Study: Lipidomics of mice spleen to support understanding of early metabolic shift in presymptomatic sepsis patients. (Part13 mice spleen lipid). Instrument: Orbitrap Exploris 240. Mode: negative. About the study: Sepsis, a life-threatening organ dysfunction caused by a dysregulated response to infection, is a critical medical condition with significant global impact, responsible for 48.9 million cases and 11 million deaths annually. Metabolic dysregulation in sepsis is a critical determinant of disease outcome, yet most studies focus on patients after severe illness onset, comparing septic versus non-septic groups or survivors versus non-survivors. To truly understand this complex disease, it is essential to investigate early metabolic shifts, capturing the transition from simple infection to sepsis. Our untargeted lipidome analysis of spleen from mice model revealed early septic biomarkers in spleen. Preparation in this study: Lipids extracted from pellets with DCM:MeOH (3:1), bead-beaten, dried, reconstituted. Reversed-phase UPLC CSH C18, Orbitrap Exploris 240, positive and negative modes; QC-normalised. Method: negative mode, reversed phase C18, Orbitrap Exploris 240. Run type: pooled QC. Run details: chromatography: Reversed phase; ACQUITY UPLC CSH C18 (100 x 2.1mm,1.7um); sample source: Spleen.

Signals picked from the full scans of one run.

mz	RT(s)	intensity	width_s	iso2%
219.845	32	1.4e6	4	-
221.842	32	8.7e5	5	-
201.802	33	1.8e6	3	-
205.840	33	1.7e6	3	-
207.837	33	1.6e6	3	-
257.819	33	6.8e5	3	-
255.822	33	6.5e5	3	-
209.834	33	6.1e5	3	-
228.846	33	7.0e5	4	-
242.898	33	6.8e5	4	-
230.843	33	5.1e5	3	-
244.895	33	4.3e5	4	-
280.952	35	3.0e5	2	-
282.989	37	1.3e6	5	-
301.914	37	3.3e5	6	-
451.016	38	7.0e5	4	19
461.977	38	4.9e5	4	25
300.999	38	4.2e5	5	-
291.885	38	3.6e5	6	-
293.882	38	2.9e5	6	-
329.927	38	1.4e6	5	43
225.008	38	8.6e5	5	-
479.030	38	8.3e5	5	19
282.010	38	7.8e5	6	-
387.000	38	7.4e5	5	15
339.955	38	7.2e5	5	-
228.960	38	5.0e5	6	-
421.957	38	3.8e5	5	45
507.983	38	3.8e5	3	-
230.958	38	3.4e5	5	-
431.985	38	3.3e5	4	-
342.992	38	3.1e5	5	-
535.996	39	1.6e6	5	31
384.000	39	1.3e6	5	14
459.998	39	1.2e6	5	19
375.932	39	1.0e6	5	45
224.027	39	9.5e5	5	-
225.025	39	7.7e5	5	-
403.031	39	6.9e5	5	18
241.039	39	6.5e5	5	-
283.006	39	5.8e5	5	-
385.961	39	5.4e5	5	22
291.903	39	4.1e5	6	-
219.060	39	3.9e5	5	-
497.954	39	3.6e5	5	63
431.044	39	3.4e5	5	23
299.935	40	1.3e6	6	-
319.080	40	1.1e6	5	-
309.963	40	8.9e5	5	17
365.903	40	6.5e5	5	82
299.027	40	6.5e5	5	-
301.931	40	5.4e5	6	-
507.043	40	4.7e5	5	19
355.047	40	3.8e5	5	-
289.906	41	5.9e5	6	-
610.015	42	6.2e5	5	37
210.950	42	5.2e5	8	-
426.952	42	3.2e5	5	-
534.018	42	3.0e5	4	-
684.034	43	1.7e6	3	28
300.963	43	1.7e6	4	83
439.922	43	9.1e5	3	66
323.970	43	7.6e5	4	-
256.955	43	4.8e5	10	-
407.940	43	4.6e5	5	-
401.950	43	4.1e5	4	-
304.958	43	2.9e5	5	-
371.041	43	2.8e5	6	-
433.006	44	1.1e6	4	32
325.967	44	3.6e5	5	-
686.012	44	3.6e5	3	-
299.043	44	2.3e6	3	5
317.037	44	1.2e6	4	11
351.034	44	1.1e6	5	49
374.244	44	7.1e5	3	-
420.250	44	6.4e5	4	-
253.145	44	4.1e5	3	-
209.155	44	3.9e5	3	-
269.131	44	3.5e5	3	-
502.859	44	3.4e5	12	-
363.042	44	3.2e5	4	-
353.013	44	2.9e5	3	-
226.007	45	2.4e6	4	-
315.058	45	2.0e6	4	17
227.004	45	2.0e6	4	-
373.045	45	1.3e6	5	-
203.087	45	8.9e5	8	-
574.038	45	8.0e5	3	-
576.036	45	6.4e5	3	-
538.061	45	6.0e5	3	-
339.074	45	4.8e5	3	-
447.063	45	4.6e5	4	-
429.050	45	4.5e5	5	-
267.002	45	3.9e5	5	-
361.063	45	3.5e5	3	-
282.995	45	3.4e5	4	-
540.058	45	3.3e5	4	-
224.027	46	1.8e6	5	-
375.024	46	1.1e6	6	18
240.059	46	8.6e5	4	-
321.982	46	8.3e5	5	-
241.056	46	5.5e5	4	-
381.987	46	5.0e5	5	-
339.056	46	3.6e5	4	-
203.082	46	3.4e5	12	-
358.013	46	3.2e5	6	-
487.113	46	3.1e5	3	-
359.011	46	3.0e5	5	-
338.984	46	3.0e5	5	-
608.036	46	2.2e6	5	31
503.084	46	1.7e6	5	27
449.951	46	1.5e6	3	46
459.980	46	9.4e5	3	-
433.964	46	7.7e5	5	-
405.011	46	7.3e5	5	-
530.042	46	7.2e5	4	-
301.006	47	1.3e6	3	-
265.148	47	7.8e5	4	-
371.958	47	6.6e5	5	-
439.922	47	6.5e5	4	-
423.935	47	6.4e5	5	48
327.034	47	5.9e5	6	-
441.919	47	4.5e5	4	-
399.035	47	4.3e5	7	-
479.943	47	4.2e5	5	-
396.959	47	3.9e5	5	-
329.030	47	3.7e5	5	-
261.114	47	3.3e5	4	-
427.032	47	3.0e5	4	-
377.947	47	2.9e5	6	-
553.963	47	2.9e5	5	-
363.924	48	2.0e6	7	67
461.019	48	1.2e6	3	-
297.153	48	7.1e5	5	70
505.047	48	7.0e5	4	25
444.988	48	7.0e5	4	23
490.993	48	6.4e5	12	23
668.003	48	4.5e5	4	28
367.918	48	4.4e5	5	-
507.025	48	4.2e5	4	-
758.053	48	3.1e5	3	-
549.090	48	1.8e6	3	26
568.014	48	1.1e6	3	50
463.912	48	4.0e5	4	33
293.087	48	3.0e5	5	-
565.012	49	6.8e5	8	-
373.039	49	2.3e6	4	16
285.065	49	1.8e6	3	12
419.959	49	1.7e6	5	45
818.110	49	1.2e6	3	55
451.016	49	1.1e6	5	16
603.991	49	9.6e5	3	82
283.066	49	9.1e5	4	-
429.987	49	7.5e5	4	12
415.086	49	7.1e5	4	-
622.053	49	4.9e5	3	-
389.076	49	4.4e5	5	-
612.024	49	4.4e5	3	-
417.046	49	4.3e5	4	-
367.988	49	4.3e5	3	-
401.993	49	3.8e5	4	-
459.912	49	3.2e5	4	-
653.101	49	3.2e5	5	48
469.941	49	2.9e5	5	-
469.021	49	2.8e5	3	-
409.930	50	1.9e6	5	83
682.055	50	1.2e6	5	43
399.901	50	7.7e5	4	86
413.923	50	3.5e5	4	-
407.933	50	2.9e5	3	-
481.960	50	2.9e5	6	-
487.993	51	2.3e6	6	22
414.995	51	1.1e6	3	-
511.162	51	9.7e5	3	-
540.115	51	6.5e5	3	-
345.032	51	5.3e5	4	-
609.056	51	3.4e5	5	-
325.996	51	3.4e5	3	-
336.025	51	3.4e5	3	-
532.084	51	3.1e5	3	-
391.964	51	3.1e5	4	-
627.981	51	3.1e5	5	-
638.009	51	3.0e5	3	-
433.920	51	2.8e5	6	-
461.001	51	1.6e6	3	-
317.101	51	1.2e6	3	-
655.062	51	1.0e6	3	36
495.048	51	7.0e5	3	-
742.021	51	3.6e5	3	54
535.018	51	3.1e5	5	-
503.069	51	2.9e5	7	-
652.062	52	2.7e6	3	37
311.169	52	1.4e6	5	-
623.109	52	1.4e6	3	32
642.033	52	1.0e6	3	64
702.001	52	3.4e5	3	-
500.971	52	3.0e5	7	-
300.026	53	1.9e6	4	-
301.023	53	1.3e6	5	-
473.054	53	5.8e5	5	26
